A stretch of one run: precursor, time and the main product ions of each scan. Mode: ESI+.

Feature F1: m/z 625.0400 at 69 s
mz,intensity
393.972,4
413.978,2
415.975,3
455.988,3
475.994,3
477.988,6
540.007,12
541.010,3
558.016,5
622.029,100
623.034,24

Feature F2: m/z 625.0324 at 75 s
mz,intensity
331.955,3
393.970,3
413.978,3
415.971,2
455.988,3
475.995,4
477.987,6
540.005,12
541.008,3
558.017,6
622.028,100
623.031,27

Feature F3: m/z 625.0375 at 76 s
mz,intensity
331.952,2
393.972,4
413.978,2
455.986,3
475.995,3
477.988,6
540.007,13
541.010,3
558.016,4
622.029,100
623.031,30

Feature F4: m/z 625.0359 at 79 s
mz,intensity
393.971,3
413.975,2
415.972,3
455.989,3
476.000,3
477.991,5
540.007,12
541.011,3
558.014,4
622.029,100
623.031,30

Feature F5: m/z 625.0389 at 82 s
mz,intensity
331.954,2
393.970,3
413.980,3
415.974,3
455.989,3
475.994,4
477.991,7
540.008,17
541.010,3
558.017,5
622.029,100
623.033,25

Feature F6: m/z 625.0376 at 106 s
mz,intensity
331.953,2
393.969,4
455.991,2
475.992,3
477.988,6
540.004,14
541.005,3
558.015,6
622.028,100
623.030,26

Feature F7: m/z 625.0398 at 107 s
mz,intensity
393.971,4
415.977,2
455.989,4
475.989,3
477.989,7
540.005,16
541.005,3
558.017,5
622.029,100
623.031,25

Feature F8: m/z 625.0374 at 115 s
mz,intensity
289.942,2
331.952,4
393.970,5
413.978,3
415.971,4
455.988,3
457.982,2
475.990,4
477.990,7
540.007,15
541.008,4
558.013,6
622.028,100
623.033,26

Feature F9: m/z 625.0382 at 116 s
mz,intensity
331.955,3
393.968,3
413.975,2
415.971,3
455.986,4
475.998,4
477.989,7
540.007,17
541.009,3
558.016,5
622.028,100
623.032,30

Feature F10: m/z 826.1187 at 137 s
mz,intensity
188.072,51
189.064,4
205.100,40
560.966,5
622.026,100
622.657,4
623.025,12
624.019,5

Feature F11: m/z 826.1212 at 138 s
mz,intensity
188.070,85
189.070,14
205.096,38
206.109,4
207.106,4
464.736,3
546.380,4
621.857,4
621.921,3
622.031,100
623.037,17

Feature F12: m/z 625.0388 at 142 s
mz,intensity
393.972,3
415.968,3
455.988,3
475.994,4
477.989,5
540.006,17
541.011,4
558.015,5
622.028,100
623.032,27

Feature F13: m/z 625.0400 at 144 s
mz,intensity
393.971,3
415.972,3
455.986,2
475.996,2
477.988,5
540.006,13
541.006,3
558.015,4
622.029,100
623.031,28

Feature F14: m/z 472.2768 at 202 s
mz,intensity
72.082,2
83.046,2
84.077,2
110.074,4
130.043,3
142.089,2
143.067,2
143.119,42
144.122,6
157.062,2
157.993,2
165.093,2
170.054,2
171.113,12
174.132,2
178.053,4
187.022,3
189.127,2
195.083,3
203.102,100
204.106,6
215.146,2
221.076,2
241.087,2
262.088,2
296.083,2
325.155,2
382.056,2
422.194,2

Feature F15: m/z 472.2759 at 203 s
mz,intensity
84.043,2
86.070,3
86.096,5
98.059,3
102.055,5
120.083,4
129.107,3
129.957,3
130.053,2
143.119,37
144.120,7
166.060,3
171.113,16
179.153,2
181.061,3
185.086,5
186.133,3
197.126,5
201.078,3
203.102,100
204.108,10
225.173,3
227.058,3
234.130,3
242.089,3
245.113,3
277.095,2
284.139,3
300.926,2
302.181,4
325.025,2
338.695,3
341.158,2
448.077,3

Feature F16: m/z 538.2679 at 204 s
mz,intensity
86.097,5
129.060,3
129.102,14
145.063,3
148.062,6
171.112,3
177.032,3
187.074,7
201.054,3
201.123,100
202.125,12
216.097,2
226.124,3
229.117,24
235.088,5
242.193,4
244.089,8
247.140,2
286.142,8
287.136,4
292.117,5
315.107,4
315.135,11
316.141,3
317.120,4
336.122,4
359.120,3
371.209,3
394.196,3
400.214,5
420.209,17
421.211,4
428.176,3
481.249,4
516.241,3
533.288,7

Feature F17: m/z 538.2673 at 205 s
mz,intensity
129.100,10
138.087,2
141.103,4
148.059,3
149.101,2
156.107,2
171.112,3
183.114,5
201.123,100
202.100,4
202.125,10
216.098,2
228.126,3
229.118,24
230.125,2
240.090,2
242.193,8
244.095,7
258.111,5
259.112,3
286.132,5
292.103,2
315.131,11
316.130,5
329.179,2
336.121,4
343.161,5
359.120,3
400.188,2
400.218,5
402.192,3
409.156,2
420.210,12
421.213,4
428.217,8
533.298,7

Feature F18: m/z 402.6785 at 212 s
mz,intensity
84.044,7
99.053,10
106.049,25
110.071,100
111.054,8
112.088,9
115.050,10
129.103,9
139.071,7
145.063,13
150.067,10
157.062,24
167.090,13
168.076,8
174.088,9
175.070,15
185.059,8
186.036,7
186.092,10
187.117,14
190.061,10
195.038,9
195.083,19
197.101,6
201.126,8
207.090,12
218.060,7
225.083,7
225.119,8
235.086,12
238.080,7
252.109,15
253.091,13
339.224,7
349.805,7
350.109,8

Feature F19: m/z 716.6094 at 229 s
mz,intensity
86.097,6
87.054,7
110.937,4
116.032,5
120.079,7
130.057,5
131.082,78
133.060,37
134.064,6
159.089,100
160.096,11
170.057,5
187.085,16
213.057,6
229.121,13
230.075,14
230.124,10
231.038,8
231.064,16
235.111,8
248.088,62
249.088,7
274.113,6
300.154,6
302.116,17
330.115,4
345.160,26
346.161,10
361.176,9
449.188,5
460.188,16
492.154,4
546.193,4
606.235,4
607.325,5
716.603,10

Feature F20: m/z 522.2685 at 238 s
mz,intensity
116.071,100
120.079,9
121.086,3
126.028,2
141.101,3
169.098,10
177.053,9
197.140,3
203.092,2
207.065,2
215.105,2
215.137,10
216.140,6
240.174,3
261.160,2
268.162,3
345.120,2
371.191,3
380.175,2
383.179,2
385.189,3
435.153,2
480.182,3
481.185,2
497.213,3
498.201,3

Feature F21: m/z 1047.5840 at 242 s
mz,intensity
126.018,4
337.255,5
355.263,2
460.261,6
461.261,4
462.270,19
463.279,5
464.276,2
476.238,3
478.264,19
479.262,6
480.278,100
481.281,26
482.279,6
494.259,6
495.268,3
496.218,3
496.272,24
497.275,4
498.289,11
499.291,6
512.276,6
514.276,21
515.281,4
516.302,13
517.297,4
530.275,5
532.235,2
532.296,8
533.303,3
538.280,8
539.286,3
997.508,4
1031.593,4
1045.556,2
1047.582,5

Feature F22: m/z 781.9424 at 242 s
mz,intensity
126.024,3
300.134,3
335.250,4
338.251,2
450.275,3
460.249,8
462.201,3
462.264,22
463.269,7
476.242,3
478.225,3
478.262,12
480.181,2
480.278,100
481.285,27
482.282,7
494.252,2
496.282,8
497.234,2
497.276,2
498.292,26
499.291,4
500.293,2
514.280,10
515.296,3
516.297,10
517.295,5
520.273,2
531.293,3
532.315,2
533.294,3
533.332,4
538.284,13

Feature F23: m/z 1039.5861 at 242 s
mz,intensity
126.017,4
462.269,12
463.275,5
464.263,3
478.253,6
480.201,4
480.275,100
481.279,43
482.277,17
483.229,4
483.279,12
496.266,4
498.283,20
499.291,11
500.280,3
501.284,3
502.301,3
512.275,4
514.286,8
515.280,4
516.297,43
517.307,9
518.301,9
520.296,5
530.260,4
532.292,12
533.297,4
538.288,15
1029.554,4
1031.583,32
1032.590,24
1033.602,14
1034.581,10
1035.613,6
1036.594,6
1037.587,3

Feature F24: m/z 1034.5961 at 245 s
mz,intensity
126.022,3
462.266,18
463.269,6
480.277,100
481.280,33
482.278,9
498.287,24
499.291,8
500.290,2
516.297,9
517.303,3
1031.589,11
1032.591,7

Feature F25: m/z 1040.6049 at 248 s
mz,intensity
462.268,15
464.254,5
480.274,100
481.280,24
482.275,22
483.278,9
498.198,5
498.294,29
499.298,11
500.295,9
502.292,5
516.301,37
516.436,5
517.279,6
533.327,6
538.281,35
539.298,8
540.277,6
776.925,6
1031.589,81
1032.423,5
1032.600,41
1033.594,21
1034.621,7
1035.629,6
1036.595,7

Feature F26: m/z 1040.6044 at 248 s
mz,intensity
126.021,4
189.178,6
292.055,5
462.252,4
480.165,6
480.281,100
481.283,29
482.294,12
483.274,11
498.283,35
499.290,15
500.297,5
502.297,4
516.301,43
517.300,13
518.302,4
533.327,8
538.278,32
539.283,11
1031.596,59
1032.475,4
1032.596,35
1033.590,17
1034.530,4
1034.595,7
1035.608,7
1036.563,4

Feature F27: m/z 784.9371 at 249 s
mz,intensity
126.018,4
298.346,2
355.278,2
356.263,2
461.248,3
462.268,19
463.267,5
464.271,2
465.264,2
480.198,2
480.278,100
481.276,29
482.279,9
483.275,3
484.292,2
496.260,2
498.287,23
499.289,8
500.286,5
516.181,3
516.247,2
516.295,13
517.302,3
518.309,3
520.271,5
521.293,3
533.325,3
538.278,31
539.276,11

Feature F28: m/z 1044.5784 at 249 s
mz,intensity
241.162,7
452.289,5
462.262,15
480.279,100
481.283,46
482.275,15
496.267,8
498.288,25
499.214,5
499.287,11
514.288,5
516.302,40
517.299,9
518.293,5
532.287,6
538.238,9
538.280,31
1031.483,5
1031.610,49
1032.596,27
1033.621,20
1034.549,6
1034.613,8

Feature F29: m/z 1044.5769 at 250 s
mz,intensity
123.107,5
462.233,5
462.271,18
463.273,14
479.254,6
480.279,100
481.284,57
482.285,15
498.282,51
499.226,5
499.290,13
500.281,9
514.283,15
516.306,34
517.294,16
533.319,5
538.277,32
539.289,14
783.903,6
784.820,5
1031.593,46
1032.608,25
1033.489,5
1033.611,13
1034.594,7
1035.591,7

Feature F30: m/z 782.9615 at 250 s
mz,intensity
126.020,10
337.238,4
355.266,4
460.249,4
462.268,21
463.270,9
478.275,3
480.211,4
480.278,100
481.279,23
482.283,14
483.287,3
496.278,4
498.292,29
499.298,5
500.299,3
514.276,4
516.138,2
516.299,19
517.308,8
518.296,4
520.278,4
533.273,2
533.329,7
534.334,3
538.278,38
539.284,5
540.284,5

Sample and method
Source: Mus musculus
Instrument: maXis
Preparation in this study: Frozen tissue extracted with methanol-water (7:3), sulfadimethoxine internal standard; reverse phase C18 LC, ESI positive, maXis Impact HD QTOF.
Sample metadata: method: C18 reverse phase, ESI positive, maXis Impact HD; treatment: gavage of phenylalanocholic, leucocholic and tyrosocholic acid mix; background: antibiotic treated (ampicillin, vancomycin, neomycin, metronidazole); health: healthy; extract: methanol-water (7:3); material: gall bladder
Title: Antibiotic Mice All Tissue
Tags: Antibiotics, Bile Acids, Mice tissue
MassIVE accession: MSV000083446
